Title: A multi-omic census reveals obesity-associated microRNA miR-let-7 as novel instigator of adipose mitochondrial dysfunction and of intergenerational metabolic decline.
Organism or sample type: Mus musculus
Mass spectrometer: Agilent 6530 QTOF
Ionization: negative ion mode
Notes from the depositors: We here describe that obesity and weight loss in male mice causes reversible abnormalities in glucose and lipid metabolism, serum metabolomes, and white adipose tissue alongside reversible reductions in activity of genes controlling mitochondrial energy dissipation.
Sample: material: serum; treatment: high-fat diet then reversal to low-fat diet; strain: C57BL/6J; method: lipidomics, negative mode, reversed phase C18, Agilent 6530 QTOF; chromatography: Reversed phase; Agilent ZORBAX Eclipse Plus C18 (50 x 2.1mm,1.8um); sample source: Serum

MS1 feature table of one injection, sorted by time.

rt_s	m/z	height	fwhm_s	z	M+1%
749	827.005	1.1e3	3	-	-
749	181.066	1.1e3	4	-	-
750	635.034	1.8e3	61	-	-
750	301.006	1.5e3	13	-	-
750	374.994	2.0e3	13	-	-
750	217.122	2.0e3	8	-	-
750	270.089	1.2e3	6	-	-
750	463.184	1.1e3	3	-	-
751	1037.017	2.3e3	46	-	-
751	1012.985	1.2e3	13	-	-
751	381.227	1.1e3	6	-	-
752	240.097	2.3e3	78	-	-
752	1019.003	1.3e3	21	-	-
752	469.199	2.6e3	6	-	-
752	958.978	1.2e3	15	-	-
753	271.088	1.4e3	5	-	-
753	202.029	1.2e3	9	-	-
753	447.021	3.1e3	33	-	-
753	375.177	1.9e3	40	-	-
753	663.029	1.5e3	7	-	-
753	294.177	1.3e3	18	-	-
753	949.003	1.2e3	3	-	-
753	337.231	1.2e3	23	-	-
753	340.123	1.2e3	12	-	-
754	438.968	2.5e3	256	-	-
754	203.032	1.8e3	5	-	-
754	529.014	1.6e3	3	-	-
754	775.008	1.4e3	14	-	-
754	482.152	1.2e3	32	-	-
754	139.009	1.2e3	15	-	-
754	568.995	1.2e3	17	-	-
754	234.975	1.1e3	7	-	-
754	309.173	1.8e3	53	-	-
754	467.003	1.1e3	6	-	-
755	376.102	1.4e3	35	-	-
755	627.212	1.2e3	5	-	-
755	225.995	1.7e3	38	-	-
755	238.998	1.6e3	17	-	-
755	174.002	1.6e3	58	-	-
755	142.115	1.4e3	7	-	-
755	1031.006	1.2e3	63	-	-
756	101.018	2.1e3	7	-	-
756	240.100	2.0e3	4	-	-
756	449.015	1.7e3	8	-	-
756	308.000	1.7e3	29	-	-
756	693.013	1.6e3	18	-	-
756	192.959	1.3e3	14	-	-
756	857.009	1.2e3	21	-	-
756	799.036	1.1e3	9	-	-
757	283.032	3.2e3	32	-	-
757	146.973	1.5e3	6	-	-
757	1125.040	1.3e3	32	-	-
757	939.001	1.1e3	29	-	-
757	531.010	1.5e3	15	-	-
757	299.145	1.5e3	2	-	-
757	612.312	1.4e3	74	-	-
757	464.132	1.3e3	9	-	-
757	895.009	1.3e3	26	-	-
757	486.991	1.1e3	12	-	-
758	604.995	1.6e3	3	-	-
758	170.007	1.3e3	50	-	-
758	947.024	1.1e3	7	-	-
758	551.214	2.0e3	9	-	-
758	363.139	1.1e3	24	-	-
759	529.013	1.8e3	6	-	-
759	155.032	1.4e3	6	-	-
759	423.127	1.3e3	5	-	-
759	221.004	1.2e3	7	-	-
759	401.131	1.2e3	44	-	-
759	985.001	1.1e3	4	-	-
759	941.015	1.1e3	7	-	-
759	469.201	2.5e3	5	-	-
759	581.037	2.0e3	101	-	-
760	159.076	2.6e3	14	-	-
760	169.059	1.2e3	3	-	-
760	270.089	1.1e3	5	-	-
760	382.136	1.3e3	7	-	-
760	212.099	1.2e3	8	-	-
761	547.018	1.4e3	16	-	-
761	142.119	1.4e3	4	-	-
761	169.017	1.1e3	5	-	-
761	827.018	1.1e3	10	-	-
761	978.995	1.2e3	49	-	-
761	261.134	1.1e3	12	-	-
761	138.020	1.1e3	21	-	-
762	89.024	1.5e3	4	-	-
762	793.010	1.2e3	11	-	-
762	874.027	1.5e3	99	-	-
762	150.999	1.5e3	34	-	-
762	449.018	1.4e3	3	-	-
762	102.934	1.2e3	12	-	-
763	605.003	1.6e3	5	-	-
763	633.224	1.5e3	4	-	-
763	219.006	1.5e3	31	-	-
763	531.011	1.4e3	8	-	-
763	241.095	1.3e3	22	-	-
763	139.007	1.3e3	22	-	-
763	465.015	1.3e3	48	-	-
763	226.984	1.1e3	8	-	-
763	198.040	1.1e3	15	-	-
763	299.143	1.4e3	4	-	-
763	155.078	1.2e3	12	-	-
764	307.998	2.1e3	9	-	-
764	155.029	1.7e3	16	-	-
764	487.304	1.7e3	40	-	-
764	101.019	1.6e3	3	-	-
764	483.135	1.2e3	18	-	-
765	531.003	1.7e3	6	-	-
765	949.009	1.3e3	22	-	-
765	471.036	2.2e3	5	-	-
765	253.215	2.1e3	6	-	-
765	423.119	1.5e3	12	-	-
765	202.032	1.2e3	7	-	-
766	221.002	1.4e3	4	-	-
766	693.006	1.8e3	9	-	-
766	745.026	1.6e3	39	-	-
766	627.216	1.2e3	3	-	-
766	609.995	1.2e3	74	-	-
766	538.026	1.1e3	17	-	-
766	192.960	1.1e3	9	-	-
767	859.016	1.1e3	19	-	-
767	269.242	1.1e3	19	-	-
767	311.168	1.7e3	30	-	-
767	225.998	1.6e3	15	-	-
767	449.013	1.4e3	2	-	-
767	353.208	1.2e3	20	-	-
768	146.970	1.6e3	44	-	-
768	363.136	1.2e3	4	-	-
768	446.979	2.4e3	9	-	-
769	1119.023	1.2e3	96	-	-
769	415.305	1.2e3	51	-	-
769	241.096	1.1e3	4	-	-
769	827.022	1.1e3	17	-	-
769	400.147	1.4e3	16	-	-
770	220.999	1.3e3	3	-	-
770	568.991	1.1e3	17	-	-
771	447.020	2.7e3	4	-	-
771	159.076	2.5e3	7	-	-
771	100.999	2.2e3	7	-	-
771	101.017	1.6e3	4	-	-
771	799.031	1.3e3	17	-	-
771	1101.000	1.2e3	73	-	-
772	895.015	1.3e3	14	-	-
772	197.963	1.5e3	115	-	-
772	777.014	1.5e3	43	-	-
772	203.102	1.3e3	35	-	-
772	363.986	1.2e3	29	-	-
772	325.186	1.1e3	3	-	-
773	611.007	2.2e3	30	-	-
773	692.997	1.9e3	3	-	-
773	142.117	1.3e3	3	-	-
773	440.997	2.1e3	106	-	-
773	663.038	1.7e3	36	-	-
773	301.007	1.6e3	50	-	-
773	373.200	1.3e3	77	-	-
773	896.995	1.2e3	50	-	-
773	367.024	1.1e3	19	-	-
774	469.202	2.6e3	4	-	-
774	687.002	1.9e3	66	-	-
774	449.014	1.4e3	22	-	-
774	422.993	1.4e3	45	-	-
774	423.125	1.3e3	8	-	-
774	169.019	1.2e3	10	-	-
774	217.162	1.1e3	8	-	-
774	374.994	1.5e3	7	-	-
774	221.000	1.4e3	8	-	-
774	650.992	1.3e3	15	-	-
775	282.251	1.6e3	92	-	-
775	382.135	1.3e3	12	-	-
775	212.102	1.3e3	4	-	-
775	529.011	1.9e3	9	-	-
775	381.165	1.2e3	6	-	-
775	656.887	1.1e3	21	-	-
776	551.216	2.0e3	8	-	-
776	711.017	1.4e3	41	-	-
776	520.966	2.2e3	45	-	-
776	325.183	1.4e3	61	-	-
776	241.093	1.4e3	6	-	-
776	520.907	1.3e3	4	-	-
776	415.308	1.1e3	9	-	-
777	212.099	1.5e3	9	-	-
777	340.124	1.1e3	8	-	-
777	226.983	1.1e3	10	-	-
777	1080.986	1.1e3	23	-	-
777	447.019	3.0e3	10	-	-
777	365.029	3.0e3	161	-	-
777	101.001	2.1e3	3	-	-
777	225.996	2.0e3	23	-	-
777	745.036	1.6e3	6	-	-
777	423.116	1.5e3	8	-	-
777	547.017	1.2e3	11	-	-
777	170.010	1.1e3	3	-	-
778	469.207	2.5e3	4	-	-
778	155.028	1.4e3	5	-	-
778	374.997	1.3e3	19	-	-
778	486.988	1.2e3	23	-	-
778	233.030	1.4e3	22	-	-
778	309.176	1.3e3	5	-	-
779	101.018	1.6e3	2	-	-
779	909.005	1.2e3	15	-	-
779	299.143	1.4e3	4	-	-
779	363.248	1.1e3	11	-	-
779	200.973	1.1e3	59	-	-
780	732.994	1.4e3	58	-	-
780	198.040	1.1e3	4	-	-
780	620.026	1.1e3	36	-	-
780	203.031	1.7e3	31	-	-
780	463.182	1.3e3	6	-	-
780	527.998	1.2e3	9	-	-
780	422.986	1.2e3	5	-	-
781	283.033	3.0e3	19	-	-
781	233.028	1.5e3	4	-	-
781	449.021	1.4e3	5	-	-
781	827.015	1.1e3	13	-	-
781	1094.982	1.1e3	6	-	-
781	128.034	1.1e3	8	-	-
782	523.002	2.0e3	19	-	-
782	241.096	1.3e3	4	-	-
782	568.997	1.3e3	2	-	-
782	337.231	1.2e3	7	-	-
782	170.008	1.1e3	9	-	-
782	353.205	1.3e3	10	-	-
783	848.979	1.4e3	6	-	-
783	695.015	1.6e3	7	-	-
783	977.013	1.1e3	23	-	-
783	226.981	1.1e3	5	-	-
784	217.122	1.8e3	23	-	-
784	363.136	1.1e3	11	-	-
784	857.005	1.1e3	19	-	-
784	364.978	3.0e3	52	-	-
784	551.216	2.4e3	6	-	-
784	139.008	1.4e3	26	-	-
784	373.203	1.2e3	4	-	-
784	227.201	1.2e3	61	-	-
785	341.108	1.8e3	11	-	-
785	383.013	1.3e3	53	-	-
785	693.016	1.5e3	3	-	-
785	169.061	1.3e3	17	-	-
786	179.062	1.3e3	10	-	-
786	465.016	1.2e3	24	-	-
786	527.990	1.2e3	7	-	-
787	363.252	1.3e3	5	-	-
787	239.002	1.1e3	3	-	-
787	447.031	2.8e3	6	1	38
787	717.035	2.0e3	72	-	-
788	367.033	1.2e3	10	-	-
788	486.995	1.3e3	8	-	-
788	142.115	1.3e3	12	-	-
788	1060.998	1.2e3	23	-	-
788	309.173	1.4e3	10	-	-
788	327.117	1.1e3	11	-	-
789	711.020	1.3e3	25	-	-
789	337.233	1.1e3	9	-	-
789	159.076	2.9e3	4	-	-
789	827.026	1.1e3	9	-	-
790	358.994	2.1e3	3	-	-
790	547.016	1.1e3	11	-	-
790	949.010	1.5e3	51	-	-
790	962.038	1.2e3	4	-	-
791	446.982	2.5e3	6	-	-
791	374.998	1.2e3	11	-	-
791	195.081	1.1e3	3	-	-
791	859.017	1.1e3	22	-	-
791	745.036	1.6e3	6	-	-
791	423.124	1.2e3	3	-	-
791	800.016	1.2e3	31	-	-
791	170.007	1.2e3	3	-	-
791	286.183	1.1e3	5	-	-
792	814.994	1.4e3	51	-	-
792	226.980	1.1e3	5	-	-
792	547.021	1.1e3	7	-	-
792	142.118	1.3e3	3	-	-
792	384.174	1.1e3	38	-	-
793	793.012	1.3e3	33	-	-
793	1079.007	1.1e3	35	-	-
793	375.178	1.6e3	33	-	-
793	359.186	1.2e3	32	-	-
794	777.014	1.5e3	16	-	-
794	100.998	2.2e3	8	-	-
794	827.018	1.1e3	12	-	-
795	635.036	2.2e3	41	-	-
795	253.032	2.1e3	72	-	-
795	423.118	1.4e3	6	-	-
795	276.992	2.8e3	131	-	-
795	101.018	1.8e3	9	-	-
795	363.139	1.2e3	5	-	-
795	202.031	1.2e3	11	-	-
796	203.102	1.1e3	3	-	-
796	381.166	1.1e3	4	-	-
796	538.026	1.1e3	42	-	-
797	792.855	2.1e3	2	-	-
797	464.132	1.3e3	8	-	-
797	309.172	1.3e3	2	-	-
797	384.936	1.2e3	5	-	-
797	239.001	1.5e3	17	-	-
797	374.993	1.3e3	8	-	-
797	301.011	1.2e3	7	-	-
798	469.206	2.9e3	6	-	-
798	146.970	1.6e3	27	-	-
798	181.069	1.4e3	8	-	-
798	447.032	2.8e3	4	-	-
798	520.967	2.2e3	16	-	-
798	179.059	1.6e3	22	-	-
798	353.210	1.2e3	12	-	-
799	308.001	1.9e3	26	-	-
799	337.231	1.2e3	4	-	-
799	101.001	2.6e3	21	-	-
799	529.005	2.3e3	22	-	-
799	857.007	1.5e3	33	-	-
800	774.004	1.2e3	11	-	-
800	384.173	1.1e3	18	-	-
800	226.983	1.1e3	9	-	-
800	480.980	1.1e3	24	-	-
800	693.004	2.4e3	37	-	-
800	233.030	1.5e3	16	-	-
800	227.201	1.3e3	17	-	-
800	183.077	1.2e3	5	-	-
800	706.977	1.2e3	29	-	-
801	1012.990	1.1e3	43	-	-
801	375.176	1.6e3	5	-	-
801	650.994	1.4e3	25	-	-
801	309.170	1.3e3	8	-	-
801	527.991	1.2e3	2	-	-
801	370.011	1.1e3	10	-	-
802	551.217	2.3e3	4	-	-
802	155.029	1.8e3	39	-	-
802	531.005	1.6e3	4	-	-
802	382.132	1.5e3	26	-	-
802	423.116	1.2e3	4	-	-
803	101.019	1.8e3	12	-	-
803	341.112	1.5e3	4	-	-
803	197.963	1.4e3	56	-	-
803	800.022	1.4e3	17	-	-
803	815.000	1.2e3	11	-	-
804	353.208	1.5e3	11	-	-
804	294.177	1.1e3	8	-	-
804	311.167	1.8e3	77	-	-
805	150.999	1.2e3	28	-	-
805	61.018	1.2e3	14	-	-
805	724.997	1.5e3	60	-	-
805	286.185	1.3e3	30	-	-
805	198.036	1.1e3	3	-	-
805	808.974	1.1e3	13	-	-
806	613.017	1.6e3	6	-	-
806	745.020	1.3e3	3	-	-
806	384.934	1.3e3	7	-	-
806	374.997	1.2e3	10	-	-
806	483.131	1.1e3	6	-	-
806	423.120	1.6e3	15	-	-
806	373.202	1.3e3	10	-	-
806	227.201	1.2e3	23	-	-
807	568.993	1.3e3	26	-	-
807	875.013	1.2e3	16	-	-
807	203.099	1.2e3	4	-	-
807	394.982	1.1e3	15	-	-
807	221.006	1.1e3	7	-	-
807	283.037	2.9e3	4	-	-
807	881.029	1.1e3	18	-	-
807	478.989	1.1e3	17	-	-
808	341.109	1.9e3	48	-	-
808	233.032	1.7e3	3	-	-
808	410.314	1.2e3	28	-	-
808	367.033	1.1e3	4	-	-
808	1062.007	1.1e3	7	-	-
808	241.094	1.4e3	21	-	-
809	551.215	2.5e3	4	-	-
809	325.184	1.6e3	55	-	-
809	465.015	1.2e3	12	-	-
810	382.136	1.5e3	12	-	-
810	212.098	1.3e3	9	-	-
810	422.136	1.3e3	8	-	-
810	389.290	1.6e3	69	-	-
810	814.989	1.5e3	10	-	-
810	195.084	1.3e3	7	-	-
810	309.175	1.2e3	5	-	-
810	202.033	1.2e3	3	-	-
810	463.188	1.2e3	4	-	-
811	375.180	1.8e3	35	-	-
811	775.009	1.6e3	47	-	-
811	383.012	1.3e3	28	-	-
811	238.998	1.3e3	8	-	-
811	225.995	1.9e3	29	-	-
811	739.015	1.1e3	22	-	-
812	365.029	2.7e3	76	-	-
812	520.966	2.0e3	15	-	-
812	198.043	1.3e3	5	-	-
812	374.992	1.2e3	3	-	-
812	827.022	1.1e3	12	-	-
812	283.032	3.0e3	39	-	-
812	138.022	1.2e3	10	-	-
812	448.026	1.1e3	7	-	-
813	352.213	1.7e3	49	-	-
813	169.063	1.3e3	7	-	-
813	174.001	1.2e3	8	-	-
813	297.244	1.1e3	5	-	-
813	367.028	1.1e3	5	-	-
813	203.031	1.8e3	28	-	-
813	146.968	1.6e3	10	-	-
813	203.100	1.4e3	6	-	-
814	356.966	1.5e3	63	-	-
